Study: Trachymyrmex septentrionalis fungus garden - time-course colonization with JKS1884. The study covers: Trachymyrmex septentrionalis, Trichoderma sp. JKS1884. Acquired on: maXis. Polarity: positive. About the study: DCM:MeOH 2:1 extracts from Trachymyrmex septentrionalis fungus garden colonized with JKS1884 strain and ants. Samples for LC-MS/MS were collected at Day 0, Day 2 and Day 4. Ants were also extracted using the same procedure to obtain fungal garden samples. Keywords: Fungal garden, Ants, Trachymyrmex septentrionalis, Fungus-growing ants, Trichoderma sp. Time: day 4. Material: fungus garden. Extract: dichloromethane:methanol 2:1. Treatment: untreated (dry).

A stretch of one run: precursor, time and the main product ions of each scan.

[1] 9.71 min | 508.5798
95.094:1;97.108:1;109.105:1;121.108:1;254.252:1;256.259:1;256.299:3;282.278:1;284.332:4;295.302:1;337.309:15;338.311:2;356.384:7;365.339:1;491.482:4;492.485:1;506.557:1;508.580:100

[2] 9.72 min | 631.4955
185.134:2;282.167:3;319.220:2;324.207:2;362.188:4;418.249:20;419.254:6;474.312:100;475.315:30;476.316:4;530.319:2;530.374:67;531.380:22;532.386:8;586.436:34;587.441:14;588.448:3;629.511:3

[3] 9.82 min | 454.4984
97.073:2;100.122:2;123.123:2;139.115:1;145.178:2;200.234:3;217.109:1;247.238:1;282.317:3;283.321:2;285.336:2;300.269:1;300.325:100;301.327:17;302.328:2;338.375:1;452.443:2;452.518:19

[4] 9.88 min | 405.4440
95.090:12;97.106:100;111.122:89;112.127:23;125.137:7;147.125:5;335.283:5;349.147:5;403.234:5;403.381:7

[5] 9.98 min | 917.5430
474.205:30;475.205:13;476.213:12;506.228:23;529.217:12;530.231:11;533.224:30;534.226:100;535.227:25;562.252:24;563.253:11;589.236:13;607.258:21;620.260:86;621.269:47;649.259:12;900.531:12;917.550:76

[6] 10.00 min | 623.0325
300.288:12;300.328:19;331.952:27;351.967:19;353.958:11;373.969:11;393.977:32;413.977:17;415.972:16;455.987:12;475.991:18;477.989:44;478.978:16;540.004:92;541.011:13;558.022:25;620.699:14;623.033:100

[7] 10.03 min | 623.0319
287.950:12;289.941:9;300.325:23;331.950:15;353.950:10;393.973:21;413.976:23;415.958:10;455.989:17;457.989:13;475.987:17;477.991:47;540.003:100;541.002:18;558.013:37;620.710:23;621.436:10;623.034:76

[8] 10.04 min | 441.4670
95.091:8;97.107:100;98.109:10;111.120:93;114.096:6;125.137:10;191.170:6;237.111:5;310.346:28;311.338:5;312.365:21;313.373:13;328.359:24;329.359:11;338.376:13;352.392:5;394.404:17;395.404:11

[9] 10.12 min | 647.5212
95.083:3;123.121:3;180.067:3;199.138:3;209.083:3;213.084:3;213.105:3;221.156:4;229.150:4;303.226:3;328.359:13;356.397:3;391.250:3;472.395:3;537.615:3;644.292:4;645.503:7;647.525:100

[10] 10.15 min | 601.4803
102.068:1;109.108:1;151.148:1;159.132:1;171.033:1;177.055:1;195.130:1;233.110:1;307.254:2;319.318:1;349.198:3;435.322:1;452.487:1;459.334:2;599.494:1;599.538:3;599.583:1;601.481:100

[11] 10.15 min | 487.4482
121.105:5;129.075:5;167.095:5;219.208:7;293.232:5;304.078:5;335.178:5;339.309:5;358.396:6;395.816:4;487.447:100

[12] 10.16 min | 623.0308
287.945:11;289.942:10;300.327:27;331.952:18;351.961:12;393.968:24;415.971:18;455.987:17;457.983:12;475.986:19;477.988:36;478.993:11;494.003:12;540.002:100;541.015:23;558.016:27;620.707:22;623.027:85

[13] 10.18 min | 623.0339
291.938:10;300.321:24;329.957:10;331.957:17;351.961:13;393.972:28;413.972:14;415.975:23;455.994:18;475.995:23;477.990:33;479.001:9;540.006:100;541.015:8;558.021:26;620.711:10;621.437:11;623.033:88

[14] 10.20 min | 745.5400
109.110:7;184.074:10;247.129:10;265.255:7;317.212:10;335.218:33;433.306:100;434.311:24;492.322:29;493.324:12;505.318:12;603.540:16;616.457:6;657.448:25;658.454:13;658.492:8;727.531:10;728.528:12

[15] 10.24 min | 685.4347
685.435:100

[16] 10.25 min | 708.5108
383.139:2;439.202:19;440.204:5;495.264:94;496.268:31;497.270:5;551.327:100;552.330:33;553.333:7;554.336:1;607.390:77;608.395:33;609.395:7;663.453:44;664.457:21;665.460:6;708.502:1

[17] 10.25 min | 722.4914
383.139:2;439.201:18;440.208:3;495.266:84;496.269:28;497.273:5;551.327:74;552.332:27;553.334:6;607.391:51;608.396:21;609.401:4;663.453:23;664.458:11;665.464:2;685.435:100;686.438:7;703.462:1

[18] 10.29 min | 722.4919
383.141:1;439.204:10;440.206:3;495.264:47;496.270:16;497.272:3;551.327:44;552.330:17;553.335:2;607.390:33;608.393:14;609.393:3;663.454:13;664.455:6;665.454:1;685.435:100;686.439:7;703.445:1

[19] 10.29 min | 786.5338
122.099:6;123.096:7;124.091:100;125.087:24;184.076:5;439.200:2;440.192:1;495.265:14;496.267:3;497.271:2;551.326:19;552.324:6;553.332:3;607.392:16;608.393:6;609.405:2;663.447:8;664.454:5

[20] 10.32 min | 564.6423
181.170:1;256.303:1;282.283:1;284.324:1;285.338:1;299.128:1;310.306:1;312.359:2;340.391:1;417.095:1;562.528:1;562.632:2;564.642:100

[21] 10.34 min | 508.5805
107.059:1;109.109:1;133.104:1;170.188:1;200.242:1;251.133:1;256.299:5;272.293:1;284.328:1;285.335:1;338.374:1;356.390:10;357.389:1;413.722:1;505.331:1;506.501:1;506.558:2;508.580:100

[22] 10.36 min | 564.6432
137.137:1;171.038:1;197.078:1;200.200:1;213.134:1;256.296:1;284.331:1;285.340:1;310.312:2;311.307:1;312.359:2;340.277:1;507.202:1;548.568:1;561.411:1;562.551:1;562.629:2;564.642:100

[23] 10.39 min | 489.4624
149.065:17;199.088:14;223.103:17;293.135:21;329.305:20;397.831:15;489.461:100

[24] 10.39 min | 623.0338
289.959:10;290.935:10;300.329:16;301.333:10;331.955:16;393.970:22;413.976:20;415.980:19;416.967:9;455.986:16;457.983:18;475.990:12;477.990:29;540.007:100;541.002:18;558.014:42;620.710:13;623.033:73

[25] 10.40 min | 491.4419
133.106:2;133.978:3;187.040:2;187.153:3;196.068:2;235.874:2;268.157:3;374.070:2;377.201:3;400.201:2;408.725:3;489.333:2;489.435:3;491.442:100

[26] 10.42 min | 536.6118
281.293:2;282.279:13;283.282:3;284.332:3;285.335:1;299.304:2;300.325:1;534.591:1;536.611:100

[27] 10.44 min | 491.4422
119.088:4;136.044:2;140.041:2;153.150:2;164.044:2;209.121:2;269.871:2;279.082:2;282.302:2;314.810:2;336.801:3;337.812:2;489.296:2;489.896:2;491.442:100

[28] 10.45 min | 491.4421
201.130:2;242.275:3;336.800:3;449.214:2;489.435:2;491.441:100

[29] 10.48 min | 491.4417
124.087:2;134.107:2;140.141:2;151.082:3;155.144:3;282.309:2;375.316:3;419.291:2;421.211:2;444.830:2;447.753:2;488.439:2;491.440:100

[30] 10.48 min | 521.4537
161.132:4;171.119:4;200.237:3;267.265:5;268.300:7;269.084:3;270.309:5;271.241:3;271.293:3;284.330:4;296.038:4;296.332:5;299.047:3;303.076:3;370.370:6;380.437:3;519.270:3;521.454:100
